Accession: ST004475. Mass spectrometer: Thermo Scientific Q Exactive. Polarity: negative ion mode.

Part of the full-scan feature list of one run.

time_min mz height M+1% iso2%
1.26 164.035 2.1e5 - -
1.26 231.124 1.9e5 - -
1.26 215.129 1.9e5 - -
1.26 241.108 1.7e5 - -
1.26 305.161 1.6e5 - -
1.26 247.119 1.5e5 - -
1.26 287.150 1.5e5 - -
1.26 235.974 1.4e5 - -
1.26 345.155 1.1e5 - -
1.26 219.124 1.1e5 - -
1.26 186.077 1.1e5 - -
1.26 153.017 9.5e4 - -
1.26 139.077 9.4e4 - -
1.26 130.061 8.3e4 - -
1.27 219.087 3.1e5 - -
1.27 456.182 3.0e5 - -
1.27 202.026 2.9e5 - -
1.27 187.061 2.4e5 - -
1.27 315.145 2.0e5 - -
1.27 406.167 1.9e5 - -
1.27 263.012 1.7e5 - -
1.27 128.045 1.6e5 - -
1.27 143.035 1.5e5 - -
1.27 391.198 1.5e5 - -
1.27 182.922 1.5e5 - -
1.27 328.984 1.4e5 - -
1.27 175.097 1.3e5 - -
1.27 139.020 1.2e5 - -
1.27 285.134 1.2e5 - -
1.27 153.092 1.1e5 - -
1.27 146.046 1.1e5 - -
1.27 226.007 1.0e5 - -
1.27 108.046 1.0e5 - -
1.28 173.082 3.5e5 - -
1.28 236.971 3.4e5 - -
1.28 335.171 2.5e5 - -
1.28 220.996 1.9e5 - -
1.28 157.871 1.6e5 - -
1.28 103.957 1.5e5 - -
1.28 345.016 1.5e5 - -
1.28 256.996 1.4e5 - -
1.28 484.213 1.3e5 - -
1.28 213.113 1.3e5 - -
1.28 287.114 1.1e5 - -
1.28 172.958 1.1e5 - -
1.28 170.082 1.0e5 - -
1.28 127.015 9.0e4 - -
1.28 199.061 8.6e4 - -
1.29 149.945 2.3e5 - -
1.29 412.192 2.1e5 - -
1.29 381.009 1.6e5 - -
1.29 90.028 1.5e5 - -
1.29 144.067 1.3e5 - -
1.29 162.020 1.2e5 - -
1.29 130.059 1.2e5 - -
1.29 286.974 8.9e4 - -
1.30 176.817 2.8e5 - -
1.30 246.008 2.7e5 - -
1.30 99.009 2.5e5 - -
1.30 191.092 2.3e5 - -
1.30 94.972 1.8e5 - -
1.30 116.935 1.4e5 - -
1.30 92.034 1.1e5 - -
1.30 321.044 1.1e5 - -
1.30 205.108 8.7e4 - -
1.31 157.051 3.4e5 - -
1.31 148.906 2.9e5 - -
1.31 171.958 2.6e5 - -
1.31 135.971 1.7e5 - -
1.31 173.956 1.3e5 - -
1.31 120.038 1.1e5 - -
1.31 180.813 9.1e4 - -
1.31 76.012 7.7e4 - -
1.32 159.030 2.9e5 - -
1.32 169.850 2.8e5 - -
1.32 157.872 2.6e5 - -
1.32 112.041 2.5e5 - -
1.32 133.051 2.1e5 - -
1.32 189.077 2.1e5 - -
1.32 283.029 1.9e5 - -
1.32 167.852 1.8e5 - -
1.32 239.033 1.6e5 - -
1.32 387.026 1.4e5 - -
1.32 169.051 1.3e5 - -
1.32 126.936 1.2e5 - -
1.32 314.946 1.2e5 - -
1.32 166.014 1.2e5 - -
1.32 232.975 1.1e5 - -
1.32 203.056 9.5e4 - -
1.32 164.072 7.9e4 - -
1.32 188.101 7.5e4 - -
1.32 197.118 6.4e4 - -
1.33 82.954 3.1e5 - -
1.33 147.066 2.8e5 - -
1.33 153.982 1.9e5 - -
1.33 115.004 1.8e5 - -
1.33 115.921 1.6e5 - -
1.33 110.976 1.5e5 - -
1.33 168.067 1.4e5 - -
1.33 275.046 1.3e5 - -
1.33 151.051 1.2e5 - -
1.33 178.051 1.1e5 - -
1.33 135.051 1.1e5 - -
1.33 84.951 1.1e5 - -
1.33 144.075 7.9e4 - -
1.33 250.112 7.5e4 - -
1.33 153.031 7.2e4 - -
1.33 186.113 7.0e4 - -
1.33 139.015 5.8e4 - -
1.34 114.936 3.5e5 - -
1.34 100.946 3.3e5 - -
1.34 314.975 2.5e5 - -
1.34 130.051 1.7e5 - -
1.34 158.082 1.7e5 - -
1.34 72.993 1.5e5 - -
1.34 172.098 1.5e5 - -
1.34 131.035 1.3e5 - -
1.34 161.045 1.1e5 - -
1.34 118.030 9.3e4 - -
1.34 182.010 8.7e4 - -
1.34 96.960 7.6e4 - -
1.34 215.002 7.3e4 - -
1.34 154.051 7.1e4 - -
1.34 164.042 6.4e4 - -
1.35 172.040 1.4e5 - -
1.35 83.049 1.0e5 - -
1.35 142.917 1.0e5 - -
1.35 152.035 8.3e4 - -
1.35 149.061 7.3e4 - -
1.35 134.036 5.0e4 - -
1.36 144.045 2.5e5 - -
1.36 243.992 7.4e4 - -
1.37 427.169 2.9e5 27 36
1.37 333.092 1.8e5 - -
1.37 183.005 1.7e5 - -
1.37 205.072 9.9e4 - -
1.37 139.023 8.1e4 - -
1.37 99.020 6.1e4 - -
1.38 119.947 3.2e5 - -
1.38 136.862 3.0e5 - -
1.38 84.028 2.6e5 - -
1.38 121.944 1.0e5 - -
1.39 138.860 1.8e5 - -
1.39 84.022 5.7e4 - -
1.39 181.014 5.5e4 - -
1.39 326.111 5.1e4 - -
1.40 189.861 3.6e5 - -
1.40 191.859 2.2e5 - -
1.40 171.831 1.8e5 - -
1.40 219.855 1.7e5 - -
1.40 143.868 1.3e5 - -
1.40 191.857 9.7e4 - -
1.40 125.024 6.2e4 - -
1.40 185.155 4.5e4 - -
1.41 151.874 2.7e5 - -
1.41 514.284 1.3e5 - -
1.41 268.801 1.1e5 - -
1.41 270.798 9.0e4 - -
1.41 179.842 8.8e4 - -
1.41 215.010 7.4e4 - -
1.41 187.861 7.3e4 - -
1.41 142.023 5.5e4 - -
1.41 409.254 5.4e4 - -
1.41 140.035 4.8e4 - -
1.42 175.840 2.0e5 - -
1.42 221.852 1.7e5 - -
1.42 87.020 6.3e4 - -
1.42 229.072 4.3e4 - -
1.42 173.843 1.9e5 - -
1.42 173.829 1.3e5 - -
1.42 170.848 1.2e5 - -
1.42 208.845 8.4e4 - -
1.42 83.001 8.1e4 - -
1.42 868.607 7.8e4 - -
1.43 126.905 3.0e5 - -
1.43 197.898 2.9e5 - -
1.43 195.900 2.4e5 - -
1.43 199.896 1.4e5 - -
1.43 864.575 1.2e5 - -
1.43 214.988 1.1e5 - -
1.43 248.973 9.5e4 - -
1.43 177.860 8.1e4 - -
1.43 319.056 7.7e4 - -
1.43 127.874 7.4e4 - -
1.43 162.773 6.8e4 - -
1.43 210.931 6.6e4 - -
1.43 842.581 6.1e4 - -
1.43 177.837 5.8e4 - -
1.43 88.040 4.6e4 - -
1.44 203.799 3.1e5 - -
1.44 447.044 2.9e5 20 67
1.44 541.074 1.9e5 - -
1.44 543.071 1.8e5 - -
1.44 180.860 1.3e5 - -
1.44 150.887 1.3e5 - -
1.44 194.956 1.3e5 - -
1.44 178.859 8.0e4 - -
1.44 188.035 7.6e4 - -
1.44 158.863 6.8e4 - -
1.44 866.591 6.6e4 - -
